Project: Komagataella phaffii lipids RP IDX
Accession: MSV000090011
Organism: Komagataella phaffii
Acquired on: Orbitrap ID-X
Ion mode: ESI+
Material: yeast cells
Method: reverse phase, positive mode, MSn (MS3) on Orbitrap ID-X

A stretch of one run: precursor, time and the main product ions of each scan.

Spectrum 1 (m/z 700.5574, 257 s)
88.9131	14
90.9420	7
97.0020	10
117.1420	3
131.1670	8
133.0470	100
139.1010	9
164.9770	6
168.9571	12
177.0780	15
219.7580	5
221.1380	14
241.1970	7
265.0190	7
282.3000	7
309.0170	7
315.1400	13
343.2750	9
353.2231	10
370.9410	5
404.4990	6
459.2630	15
488.2480	10
564.9370	4
567.5870	10
568.9450	7
577.3790	12
597.0860	5
683.4840	34
683.7950	10
684.8350	8

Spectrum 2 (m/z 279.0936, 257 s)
80.9850	6
99.0530	10
121.0120	8
131.0560	8
141.1791	5
145.0060	7
148.9870	100
164.8670	5
166.8710	10
173.0710	6
176.8720	6
177.2160	6
179.0940	13
182.8880	7
194.9791	31
205.1060	17
215.1591	11
219.0800	16
222.1470	6
223.1321	76
233.1760	34
236.9550	11
243.2380	13
251.1130	96

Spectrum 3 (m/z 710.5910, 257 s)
179.0349	3
221.1765	26
250.1794	15
266.1736	4
325.2736	100
408.3114	4
473.1080	3
520.1865	3

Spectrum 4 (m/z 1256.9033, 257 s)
117.0830	40
131.1410	35
133.0700	80
159.0800	15
160.9320	23
178.1100	18
179.0590	23
247.0851	58
259.1990	18
297.3460	32
459.2710	26
485.5570	31
529.6981	35
579.4380	38
667.9550	35
907.6670	20
1239.9930	100

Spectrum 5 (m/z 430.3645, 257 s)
69.9900	8
81.0290	8
90.9871	52
95.0640	22
98.1290	7
107.0090	7
107.9430	12
109.0570	9
152.1021	6
158.9320	100
163.1280	10
164.1380	10
167.1400	10
174.8730	11
175.9930	8
181.1090	19
198.2431	10
207.9470	10
209.1250	13
212.1020	15
226.8680	77
227.1870	7
228.0390	19
243.1320	36
249.0610	20
283.2391	6
285.1800	6
311.3520	6
412.4400	11
413.2220	15

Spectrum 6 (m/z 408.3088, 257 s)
81.0490	47
94.0191	18
108.0390	4
122.0031	4
136.0401	9
136.9850	3
150.0520	10
164.1230	14
178.1250	10
179.0930	2
192.0730	13
206.1620	17
220.1620	7
221.1760	75
248.1300	7
250.1920	100
266.1771	22
294.0940	3
362.3080	9

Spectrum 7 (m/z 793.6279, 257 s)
94.0530	9
108.1071	3
122.1040	3
136.0911	3
150.0660	6
164.1120	6
165.0041	2
178.0831	12
192.1640	8
206.1300	13
220.1951	11
221.1730	100
222.1650	3
248.1220	7
249.0871	5
250.1411	93
250.7911	4
266.1530	28
294.2260	3
362.3741	12
408.1880	2

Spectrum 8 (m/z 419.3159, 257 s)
71.0530	35
71.9330	3
97.0550	3
112.0480	2
149.0130	100
165.0831	3
166.9101	9
201.1071	3
228.1170	4
273.3270	2
293.0950	3
365.1110	4

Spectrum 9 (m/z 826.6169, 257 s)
122.0890	6
150.1850	4
178.0860	21
184.0620	100
214.0921	4
221.1920	56
222.2820	9
250.1830	51
266.2380	20
294.0981	9
296.2060	5
311.3370	9
339.0870	5
350.8780	5
353.2881	7
362.4060	4
418.8720	3
441.2750	42
490.9720	8
552.0120	5
560.7970	7
574.5490	6
690.0600	4
723.3360	5

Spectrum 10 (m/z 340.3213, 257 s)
69.0370	23
71.0610	14
73.0240	16
83.0740	59
97.1030	42
111.0810	41
114.9660	9
133.0350	10
146.9641	20
148.9610	30
166.9020	12
172.8870	13
175.0110	10
176.0810	16
179.9610	12
185.0880	16
193.0500	11
195.1520	30
208.8690	11
210.0901	14
221.2361	25
228.1890	49
229.2130	14
249.1780	14
263.0970	15
304.2660	13
305.3620	47
322.2751	100
323.0860	18

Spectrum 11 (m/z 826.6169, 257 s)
250.1430	18
266.1000	3
278.2310	3
294.1540	3
362.2231	17
407.0380	7
407.7470	10
408.2210	74
424.9810	3
441.2940	15
518.4150	3
554.8391	9
563.2610	3
569.0901	3
614.4811	4
622.8710	7
629.9480	3
643.5690	16
644.5800	3
657.3350	3
672.3450	3
683.2840	5
690.7340	5
691.0790	4
722.5190	22
723.1851	7
723.5850	100
724.1230	13
751.4150	3
752.3300	9
752.7500	4
758.7880	3
780.3640	5
780.8651	6
809.2080	4
809.6140	3

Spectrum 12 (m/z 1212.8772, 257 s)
115.0520	44
131.1410	17
133.0670	100
161.1050	63
265.1390	79
291.1210	50
311.0930	23
341.4040	59
351.1520	50
408.3860	30
530.5360	30
531.5110	26
623.7180	36
700.5590	45
713.7761	38
1196.9041	33

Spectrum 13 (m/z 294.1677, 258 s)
100.9661	5
170.8420	4
171.1451	100
173.8821	4
221.0640	4
222.9210	3
235.1940	2
248.1571	38
266.1440	13

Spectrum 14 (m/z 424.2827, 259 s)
96.9870	26
109.9651	2
133.1580	4
138.0100	2
194.0280	2
222.0860	22
236.7771	5
237.1820	100
239.1180	5
265.0380	3
266.1010	26
288.8050	2
310.0211	3

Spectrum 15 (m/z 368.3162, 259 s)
66.9880	20
81.0160	14
83.0861	14
90.9550	4
95.1070	12
98.8750	100
123.1410	21
135.0790	7
137.0410	11
140.1480	5
141.1160	5
151.0610	17
175.0460	30
182.0000	4
196.9120	8
200.0201	7
211.0260	12
223.2050	5
228.2340	32
232.8850	4
302.9000	4
327.1430	4
333.3280	14
350.3830	37

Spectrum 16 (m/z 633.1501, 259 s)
93.0580	5
145.0871	25
150.1290	11
169.1380	18
221.2140	10
223.9840	36
227.0910	11
228.2020	9
244.0640	13
267.8700	8
281.9781	14
284.7130	24
285.2110	9
286.1290	10
286.9140	19
287.7310	14
297.0570	9
303.2120	18
306.9450	7
343.8430	17
355.8630	8
357.1530	63
358.1080	100
359.1221	81
359.8480	26
360.9330	41
362.7350	14
373.1360	57
374.1380	46
375.1100	54
376.2290	24
428.8950	20
431.2381	6
433.1120	12
433.4640	25
615.1011	15

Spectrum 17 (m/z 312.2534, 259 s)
82.9870	5
88.9030	8
106.9160	5
107.9000	6
121.0080	62
158.8680	8
160.8520	6
181.8710	6
182.1940	7
183.1440	100
228.1541	11
251.7370	5

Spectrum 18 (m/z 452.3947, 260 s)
89.0660	30
133.1320	24
145.0891	9
151.0840	6
178.1620	5
190.9931	9
234.8620	14
238.8160	10
239.1570	100
241.0230	7
250.2710	8
270.8201	7
272.9690	10
301.3010	6
317.2070	5
382.9250	5
423.9530	4
435.3941	22
436.4560	8

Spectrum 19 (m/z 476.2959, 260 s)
80.9500	16
88.9940	83
90.9520	61
133.1040	55
136.1800	6
181.1681	15
185.8530	11
187.0010	10
205.0600	8
205.8560	9
207.2070	8
220.1470	20
221.1410	99
248.1910	11
249.9270	21
250.3020	100
266.0680	24
288.9980	8
309.3130	58
346.1270	9
353.3701	15
365.0840	8
371.1810	17
387.7170	10
408.3500	8
412.7830	8
423.1410	11
433.8670	7
441.4250	14
459.2510	95
459.6710	20

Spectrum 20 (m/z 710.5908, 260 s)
221.2060	13
250.1010	16
266.0920	4
325.2650	100
325.8061	10
408.3360	2

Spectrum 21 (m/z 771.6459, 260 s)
91.1080	9
95.1131	74
97.0560	55
98.9761	11
107.1031	39
109.1141	27
110.9690	19
119.0380	9
121.1120	30
123.1060	21
125.1001	13
129.0861	9
131.0650	25
133.1210	21
141.0951	10
145.1041	9
147.1580	21
149.0470	28
151.1241	9
155.1321	8
163.1420	75
173.1060	72
175.1911	100
180.1490	18
181.1211	73
191.1690	18
193.1590	59
198.2531	18
199.2130	10
209.1941	57
211.0810	12
226.9061	9
228.1950	86
244.1890	22
245.1400	14
596.7500	9

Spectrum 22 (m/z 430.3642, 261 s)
69.0610	13
85.9450	9
90.9440	33
95.0460	4
158.9900	21
172.8831	6
176.0191	7
183.0971	7
193.0291	6
210.0900	6
226.9740	100
244.9070	3
288.0320	5
295.0470	6
311.3061	6
376.3180	7
412.3740	5

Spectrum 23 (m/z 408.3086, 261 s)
81.0471	44
94.1141	16
94.9880	2
108.0310	5
122.0120	5
136.0640	7
150.0730	10
164.0330	12
165.1870	3
178.0930	15
192.0780	8
220.0830	6
221.1790	81
222.1020	3
248.1930	7
250.1770	100
250.8941	2
266.1901	22
266.7331	4
362.2660	9

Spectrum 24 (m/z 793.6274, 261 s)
94.0821	9
136.0430	3
164.0930	9
178.1340	8
192.1601	5
206.2230	7
220.2061	6
221.1600	100
221.8101	5
248.2950	4
250.1200	88
250.7730	4
266.0920	32
362.3340	28
405.7600	2
408.3361	5
602.2151	2
747.4351	2

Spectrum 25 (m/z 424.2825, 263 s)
89.1080	4
91.0510	3
96.9590	34
133.0640	4
194.2171	6
220.9580	12
222.1230	22
223.1551	7
237.1220	100
239.1370	26
266.0531	21
282.2180	3
288.8760	9
310.0740	4
311.0851	2
349.3940	3
407.2260	14

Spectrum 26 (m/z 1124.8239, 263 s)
116.9460	10
133.1000	27
177.1820	9
183.1380	10
221.0210	16
229.1611	9
262.9840	8
265.0690	11
352.7550	4
488.2650	7
647.9670	8
718.2480	12
739.9611	10
1124.8301	100

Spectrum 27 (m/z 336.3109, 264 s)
71.0450	5
88.9941	39
90.8970	10
149.0460	9
151.1380	100
195.1220	5
214.8890	10
219.2050	7
235.2860	4
247.0590	7
275.9350	14
290.0850	5
293.3061	4
301.1011	15
319.2920	8

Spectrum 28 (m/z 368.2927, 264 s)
80.9260	6
85.0950	8
87.0860	12
96.9430	8
98.9750	100
141.0730	5
175.1220	17
186.9150	7
241.1470	7
255.0690	15
350.2350	8
351.3300	9

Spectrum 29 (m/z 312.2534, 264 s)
88.8890	8
91.0660	8
98.9600	26
130.9200	6
183.0800	100
295.1270	10

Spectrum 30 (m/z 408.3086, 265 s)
80.9580	29
85.0790	5
88.9090	3
91.0530	3
93.9750	24
94.9631	4
108.0381	5
108.8450	2
122.0501	4
133.0790	3
135.8500	2
136.9790	7
150.0970	12
164.1480	16
178.0281	16
192.2400	8
195.0961	26
196.8000	4
220.8880	7
221.2010	67
226.9750	3
236.2340	3
248.2931	2
250.1550	100
250.7230	2
263.9920	6
266.0751	13
334.2570	2
350.2370	3
362.3160	5
363.1910	5
365.8130	2
391.2530	11

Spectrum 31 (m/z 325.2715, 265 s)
59.9020	10
108.0070	7
179.1910	13
195.1580	21
207.0870	9
223.1860	100
233.0920	24
234.8660	10
237.1300	31
251.0330	71
279.1830	29
281.3500	10

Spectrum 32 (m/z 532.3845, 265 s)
88.9411	40
91.1030	10
119.0880	9
120.9330	8
133.0940	58
146.9750	12
165.0370	29
233.2961	28
235.1851	47
242.7921	48
245.0340	18
259.2330	15
277.1581	13
277.8140	8
315.0791	38
321.0410	44
367.6900	25
370.6840	8
403.1920	100
403.8121	32
427.3160	14
464.4790	13
464.8410	26
472.7070	20
486.5460	30
515.3130	76
515.6170	18
515.9170	29

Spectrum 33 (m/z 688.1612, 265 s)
90.9651	12
148.9721	15
177.2070	6
208.8720	7
221.1410	10
222.9950	25
238.8740	17
281.0550	8
284.9900	13
298.7520	8
354.9810	37
357.0430	9
358.8820	38
400.9770	14
401.7760	16
414.8230	38
415.1330	51
418.9120	39
430.9270	7
460.8640	10
463.3640	17
464.9360	6
474.9780	10
475.4000	8
475.7720	13
478.7641	12
488.9960	53
489.3450	15
494.8201	11
505.0230	100
554.7060	12
579.1820	40
620.2680	11
636.9741	9
637.3880	17
653.3210	14

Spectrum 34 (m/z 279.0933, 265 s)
70.9090	7
80.9620	15
87.0430	11
96.9180	5
101.0550	4
129.0630	4
137.0640	4
149.0720	75
164.8470	6
167.0320	43
171.0891	9
173.0970	4
177.9360	8
179.1861	11
195.1571	36
200.9770	6
204.9370	4
211.0780	4
218.7860	6
219.1151	68
219.7950	5
223.0661	100
233.1721	25
237.1660	5
250.9971	82
261.0350	12

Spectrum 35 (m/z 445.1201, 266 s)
72.9650	36
111.0951	9
118.9310	6
129.9580	8
147.0360	17
148.9830	33
156.1480	11
160.9420	9
165.1150	10
209.1080	14
225.1591	17
227.1510	20
229.8030	10
240.8671	20
262.8390	13
270.1970	20
277.2971	11
309.0690	15
316.2860	20
340.8441	38
341.1690	43
359.0560	100
373.2590	11
400.1310	17
427.1450	12
428.3311	38
428.9871	31
429.3610	10
429.8800	14

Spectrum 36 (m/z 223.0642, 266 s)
89.0930	100
90.9150	39
117.0510	35
123.0331	48
133.0191	51
144.8900	42
158.9810	31
165.1140	55
195.0910	32

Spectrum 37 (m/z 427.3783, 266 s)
71.0150	29
85.0920	43
90.9480	18
111.0440	63
120.9741	14
123.0241	25
125.1050	29
128.9430	100
143.9840	39
146.9980	14
160.0000	20
202.8820	21
223.8140	14
227.1991	16
245.1730	22
259.1090	21
279.2200	16
315.2431	60
346.3621	27
391.0790	14
391.9581	20
408.9980	22
409.3360	17
419.2640	28

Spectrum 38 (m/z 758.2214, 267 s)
264.8711	9
280.9900	100
281.7500	12
300.1360	3
325.0030	3
326.9430	7
341.1550	20
355.1420	9
355.8800	5
363.2660	5
415.0390	13
429.1050	20
429.4210	3
430.7710	3
498.5610	3
503.1140	41
503.5380	8
559.5810	5
573.4670	3
573.7860	9
574.1620	4
606.3060	6
617.5010	13
622.6151	6
634.4970	5
689.6510	11
690.6821	6
698.5010	3
706.4310	4
711.8071	9
712.6841	4
713.8071	8
715.3970	6
740.7160	9
741.2780	3
749.1990	7

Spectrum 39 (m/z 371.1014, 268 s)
73.0000	36
79.0941	3
101.1290	11
111.0451	37
129.0660	69
147.0050	39
258.9550	3
268.1340	3
268.8760	7
285.0550	61
286.0450	3
288.7551	3
295.7690	3
298.8660	3
302.8760	5
353.3380	5
355.0700	100
355.7760	3
356.8740	2

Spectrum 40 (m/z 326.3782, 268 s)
131.9790	6
153.0070	3
154.0060	2
171.0070	3
175.0870	3
178.2150	5
183.0600	100
184.8800	6
187.9520	3
191.1350	2
196.9690	4
208.0851	4
215.0591	13
216.8870	5
223.0340	3
227.1960	5
229.0300	10
229.9120	4
233.0420	11
245.0440	3
247.2040	4
247.9600	7
252.7330	4
266.2410	8
267.0970	8
268.0590	8
280.0350	36
281.1400	13
281.9030	3
282.7641	5
284.1230	17
291.2680	5
298.0470	5
299.1420	8
308.2500	22
309.0670	57
